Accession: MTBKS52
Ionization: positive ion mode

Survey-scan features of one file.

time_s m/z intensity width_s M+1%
463 107.075 1.3e1 3 -
465 184.982 1.6e1 7 -
465 112.521 9.1e0 8 -
466 114.969 1.8e1 6 -
466 154.993 3.0e1 5 -
466 100.005 6.1e0 5 -
467 142.968 1.5e1 3 -
467 140.992 1.1e1 4 -
467 110.519 7.1e0 5 -
468 127.960 6.2e0 6 -
469 236.932 8.4e0 6 -
469 199.990 8.5e0 5 -
469 165.980 7.1e0 5 -
470 100.009 9.1e0 5 -
470 113.014 8.1e0 6 -
470 182.985 2.7e1 6 -
470 282.913 8.1e0 4 -
471 169.974 2.6e1 5 -
471 143.961 2.0e1 9 -
472 182.980 3.7e1 13 -
473 241.890 2.7e1 4 -
473 157.999 1.2e1 4 -
473 303.886 1.2e1 6 -
473 112.516 1.1e1 10 -
473 201.006 2.6e1 8 -
473 102.014 9.1e0 9 -
474 139.987 3.1e1 7 -
475 602.344 1.8e1 4 -
475 680.262 2.5e1 5 -
476 640.250 1.8e1 4 -
476 258.885 1.8e1 3 -
476 513.275 1.5e1 5 -
476 149.950 1.1e1 4 -
476 112.957 1.4e1 5 -
476 100.010 7.1e0 3 -
477 257.225 3.9e1 5 -
477 607.306 3.0e1 3 -
477 159.964 1.8e1 14 -
477 311.119 1.0e1 4 -
477 156.958 1.0e1 4 -
477 138.981 7.4e0 4 -
478 547.284 1.7e1 5 -
478 485.284 1.6e1 4 -
478 145.927 1.3e1 5 -
478 126.957 1.1e1 6 -
478 130.011 1.0e1 8 -
478 273.223 9.1e0 4 -
478 636.220 2.7e1 5 -
478 258.891 2.1e1 3 -
479 130.004 7.1e0 6 -
479 159.969 1.8e1 8 -
480 169.977 2.1e1 2 -
480 201.007 2.6e1 6 -
480 184.987 1.4e1 6 -
480 117.960 1.0e1 6 -
480 236.938 9.1e0 4 -
480 117.928 7.1e0 3 -
481 154.997 4.1e1 9 -
481 102.013 6.1e0 5 -
482 241.883 2.4e1 6 -
482 213.887 7.1e0 5 -
482 125.967 7.1e0 4 -
483 303.878 1.4e1 6 -
483 112.517 9.9e0 5 -
483 113.019 9.1e0 3 -
483 109.518 7.3e0 3 -
483 112.956 1.8e1 6 -
484 156.964 1.5e1 5 -
485 102.091 2.1e1 11 -
485 100.011 1.1e1 4 -
485 145.931 1.8e1 3 -
485 185.992 1.6e1 6 -
486 110.015 3.1e1 8 -
486 139.985 2.7e1 6 -
486 171.990 2.1e1 5 -
486 153.981 9.5e0 5 -
486 137.990 8.8e0 6 -
486 130.007 8.1e0 5 -
487 169.978 2.1e1 6 -
487 117.932 7.1e0 3 -
488 112.513 1.4e1 4 -
489 128.948 5.3e1 4 -
489 303.884 1.5e1 11 -
489 140.997 1.1e1 3 -
490 159.968 1.5e1 7 -
490 182.983 4.1e1 7 -
491 142.961 1.5e1 4 -
491 185.983 1.4e1 14 -
491 100.009 1.1e1 9 -
491 137.986 1.0e1 3 -
492 111.984 3.5e1 15 -
492 171.995 2.0e1 6 -
492 258.888 1.7e1 4 -
492 129.999 1.0e1 2 -
492 117.936 7.1e0 12 -
493 126.952 8.1e0 3 -
493 111.518 2.4e1 34 -
493 115.967 2.4e1 8 -
494 201.010 2.7e1 4 -
494 131.970 8.1e0 6 -
495 111.980 2.9e1 3 -
495 113.012 7.1e0 3 -
495 154.996 4.9e1 5 -
495 142.967 1.4e1 6 -
496 117.960 1.1e1 4 -
497 114.970 1.4e1 3 -
498 139.989 2.8e1 15 -
499 228.200 3.4e1 5 -
499 241.883 2.7e1 14 -
499 303.891 1.7e1 4 -
499 182.980 3.1e1 3 -
500 184.978 1.9e1 4 -
500 165.982 1.0e1 5 -
501 102.093 2.8e1 15 -
501 115.964 2.4e1 10 -
501 112.958 2.0e1 7 -
501 142.961 1.3e1 4 -
501 144.980 8.5e0 5 -
501 101.509 7.1e0 6 -
502 171.989 1.8e1 5 -
502 143.957 1.6e1 7 -
502 184.987 1.7e1 3 -
503 159.967 2.0e1 6 -
503 158.006 1.3e1 7 -
503 158.155 8.1e0 4 -
503 169.973 2.1e1 5 -
504 157.999 1.6e1 8 -
505 258.885 1.7e1 4 -
505 213.887 7.1e0 4 -
506 182.978 3.0e1 3 -
506 169.977 2.1e1 10 -
507 154.996 4.3e1 6 -
507 102.088 2.0e1 5 -
507 201.009 2.6e1 5 -
507 184.982 2.0e1 6 -
508 112.516 1.3e1 6 -
508 165.981 8.7e0 3 -
508 100.010 8.1e0 6 -
509 243.882 1.2e1 2 -
509 117.964 1.0e1 3 -
509 228.193 7.8e0 6 -
510 142.955 9.3e0 4 -
511 110.018 4.6e1 37 -
511 201.004 2.9e1 11 -
511 117.930 6.1e0 5 -
512 159.966 2.0e1 3 -
512 100.014 9.1e0 6 -
514 115.965 3.1e1 20 -
514 112.954 1.8e1 11 -
514 176.972 7.1e0 9 -
515 140.992 1.3e1 4 -
515 112.517 1.6e1 16 -
516 275.890 8.1e0 3 -
516 110.520 6.9e0 6 -
518 111.517 2.1e1 7 -
518 101.005 7.1e0 4 -
519 111.983 3.1e1 25 -
519 139.988 3.1e1 11 -
519 184.977 2.1e1 3 -
519 165.984 1.4e1 5 -
520 265.105 2.4e1 2 -
520 140.994 1.1e1 4 -
520 117.932 1.1e1 5 -
520 139.021 6.1e0 4 -
523 185.978 1.4e1 5 -
523 149.956 1.0e1 7 -
523 127.962 8.1e0 4 -
524 176.972 7.1e0 5 -
525 110.016 4.0e1 8 -
525 140.997 1.1e1 5 -
525 182.982 4.1e1 5 -
525 258.884 2.2e1 2 -
525 169.979 2.0e1 11 -
526 101.072 8.1e0 6 -
527 154.995 4.1e1 17 -
527 139.990 2.3e1 4 -
528 241.886 3.1e1 11 -
530 159.967 1.6e1 8 -
530 204.969 7.1e0 2 -
530 142.960 1.4e1 6 -
530 114.972 1.4e1 10 -
530 113.018 1.1e1 8 -
530 147.963 1.0e1 4 -
531 125.967 9.1e0 6 -
533 143.963 1.7e1 3 -
533 100.011 9.1e0 7 -
534 286.880 8.1e0 3 -
535 241.885 3.1e1 6 -
535 115.962 2.8e1 4 -
535 303.890 1.1e1 3 -
535 100.015 7.0e0 7 -
536 126.964 1.0e1 6 -
536 117.936 9.9e0 3 -
536 139.987 4.0e1 4 -
537 154.996 3.9e1 12 -
537 153.981 8.1e0 4 -
538 182.983 4.4e1 8 -
538 258.883 1.7e1 8 -
538 153.987 1.0e1 4 -
538 112.518 7.1e0 3 -
539 142.959 1.1e1 6 -
539 176.968 7.1e0 4 -
539 169.979 2.1e1 6 -
540 112.958 1.8e1 3 -
540 171.991 1.4e1 6 -
541 137.986 7.1e0 3 -
541 303.882 1.4e1 7 -
542 201.007 2.9e1 6 -
542 138.973 6.1e0 4 -
542 159.966 1.9e1 10 -
543 241.881 3.3e1 8 -
543 110.018 4.2e1 17 -
543 102.091 2.0e1 37 -
543 157.999 1.4e1 8 -
543 113.015 1.0e1 3 -
544 153.000 7.1e0 5 -
545 112.963 2.4e1 6 -
545 100.010 8.1e0 4 -
545 410.173 1.7e1 6 -
545 142.960 1.2e1 5 -
545 321.041 1.0e1 5 -
546 248.013 8.1e0 4 -
546 281.101 2.8e1 8 -
546 425.141 2.2e1 5 41
546 202.981 9.1e0 3 -
547 111.981 2.8e1 11 -
547 139.989 2.5e1 5 -
548 486.092 3.2e1 3 -
548 488.267 2.5e1 3 -
548 165.979 1.0e1 5 -
548 114.972 1.0e1 5 -
548 149.027 8.1e0 2 -
548 491.096 7.1e0 5 -
549 100.013 1.0e1 3 -
549 101.008 7.9e0 6 -
549 113.014 1.1e1 5 -
549 101.072 1.0e1 4 -
551 159.962 1.9e1 6 -
551 171.989 1.4e1 5 -
552 158.003 9.5e0 2 -
553 149.945 7.1e0 4 -
555 277.175 7.1e0 2 -
555 112.956 1.3e1 2 -
555 147.970 1.0e1 5 -
556 165.984 7.1e0 8 -
556 138.983 7.1e0 4 -
556 112.520 1.1e1 3 -
557 100.011 1.3e1 4 -
557 155.977 1.1e1 4 -
558 115.962 3.1e1 12 -
558 140.995 2.0e1 7 -
558 153.987 6.5e0 5 -
558 101.011 8.1e0 3 -
559 241.885 2.9e1 6 -
559 185.984 1.5e1 3 -
560 182.980 3.3e1 3 -
560 171.994 1.5e1 4 -
560 113.013 1.5e1 7 -
560 139.988 3.6e1 6 -
561 143.960 2.6e1 6 -
561 111.517 2.2e1 4 -
561 112.516 1.4e1 7 -
561 242.884 7.1e0 11 -
561 258.891 2.1e1 4 -
561 159.964 1.7e1 4 -
561 321.893 7.4e0 4 -
563 111.983 3.2e1 22 -
563 114.963 8.1e0 3 -
563 282.912 8.0e0 4 -
563 182.986 3.4e1 4 -
563 147.963 7.1e0 5 -
564 100.509 3.6e1 36 -
564 110.516 6.2e0 5 -
565 154.994 3.6e1 9 -
565 142.993 1.0e1 4 -
565 101.071 8.8e0 6 -
566 184.983 2.2e1 4 -
566 125.967 7.6e0 7 -
567 114.972 1.2e1 3 -
567 236.936 1.0e1 4 -
567 115.963 3.6e1 6 -
567 185.983 2.4e1 5 -
568 100.010 1.0e1 12 -
568 223.991 7.1e0 3 -
569 112.517 1.9e1 7 -
569 241.885 3.6e1 6 -
569 213.884 8.9e0 3 -
569 102.009 6.8e0 7 -
570 201.007 2.6e1 5 -
570 139.990 3.7e1 7 -
570 159.962 2.1e1 4 -
570 102.093 2.0e1 7 -
570 145.950 1.7e1 3 -
572 153.980 1.0e1 9 -
572 171.997 9.1e0 4 -
572 126.957 1.1e1 4 -
572 142.964 8.1e0 4 -
573 140.994 2.2e1 6 -
573 184.987 2.4e1 4 -
573 114.972 1.7e1 2 -
573 112.955 1.7e1 4 -
574 101.067 7.1e0 6 -
574 137.980 1.2e1 5 -
575 112.960 1.6e1 8 -
575 165.989 1.2e1 3 -
575 129.950 8.1e0 4 -
577 236.931 9.1e0 3 -
577 182.982 3.3e1 7 -
577 100.012 1.2e1 9 -
578 185.978 1.0e1 4 -
578 114.010 8.1e0 5 -
578 127.967 7.1e0 4 -
579 147.965 1.2e1 9 -
579 201.007 3.0e1 11 -
580 165.984 1.3e1 5 -
580 282.913 1.0e1 6 -
580 125.970 7.4e0 4 -
580 101.506 7.1e0 4 -
580 117.935 6.1e0 4 -
581 186.954 5.1e1 10 -
581 258.892 1.8e1 4 -
581 169.976 2.0e1 18 -
582 153.985 1.5e1 3 -
582 110.521 7.1e0 3 -
582 130.008 9.1e0 3 -
583 102.091 2.0e1 16 -
583 112.956 1.9e1 7 -
584 185.985 1.8e1 3 -
584 113.014 1.2e1 6 -
584 100.007 7.1e0 4 -
584 182.977 4.2e1 6 -
585 143.959 2.3e1 5 -
585 275.200 7.1e0 4 -
586 184.980 2.7e1 4 -
586 167.978 7.1e0 5 -
587 139.987 4.8e1 16 -
587 145.930 1.2e1 4 -
589 111.984 2.2e1 7 -
589 140.992 1.7e1 9 -
589 142.963 1.1e1 3 -
589 199.988 1.0e1 4 -
590 112.959 2.1e1 12 -
590 169.976 1.9e1 5 -
590 159.971 1.2e1 4 -
590 117.957 1.0e1 4 -
590 110.523 1.0e1 8 -
590 111.522 2.3e1 4 -
590 158.005 1.3e1 3 -
592 183.080 2.5e1 6 -
592 113.014 1.8e1 6 -
592 140.959 1.2e1 3 -
592 137.981 9.7e0 3 -
592 139.988 4.2e1 5 -
592 154.995 3.2e1 7 -
593 165.983 1.1e1 6 -
593 112.515 1.8e1 7 -
593 159.964 1.5e1 8 -
594 147.964 8.1e0 8 -
595 138.970 7.1e0 5 -
596 183.995 8.9e0 5 -
597 101.506 9.1e0 6 -
597 184.987 2.6e1 6 -
597 111.980 2.3e1 4 -
597 156.971 1.4e1 5 -
597 101.073 9.9e0 11 -
597 126.962 7.1e0 4 -
598 241.881 3.0e1 5 -
599 115.964 3.4e1 33 -
599 169.978 1.9e1 14 -
600 110.519 7.9e0 4 -
600 165.983 1.3e1 5 -
601 139.985 4.1e1 17 -
602 201.007 2.9e1 4 -
602 159.962 1.8e1 5 -
602 102.090 1.4e1 5 -
602 171.993 1.0e1 5 -
602 208.942 8.3e0 2 -
602 260.889 1.1e1 3 -
603 113.013 1.8e1 7 -
603 112.517 1.6e1 8 -
603 416.216 1.3e1 7 -
604 143.957 2.7e1 16 -
604 275.890 1.0e1 3 -
604 126.954 9.1e0 8 -
605 460.273 1.9e1 4 -
605 236.942 9.1e0 4 -
605 199.985 8.1e0 4 -
606 111.979 2.6e1 7 -
606 303.881 1.4e1 4 -
606 101.007 9.1e0 5 -
607 243.888 1.1e1 3 -
607 171.988 6.1e0 3 -
608 201.010 2.2e1 9 -
608 139.022 7.0e0 7 -
609 111.983 3.3e1 6 -
609 117.956 1.2e1 5 -
609 113.017 1.8e1 4 -
609 107.072 8.1e0 5 -
610 241.880 2.8e1 7 -
610 102.091 1.7e1 9 -
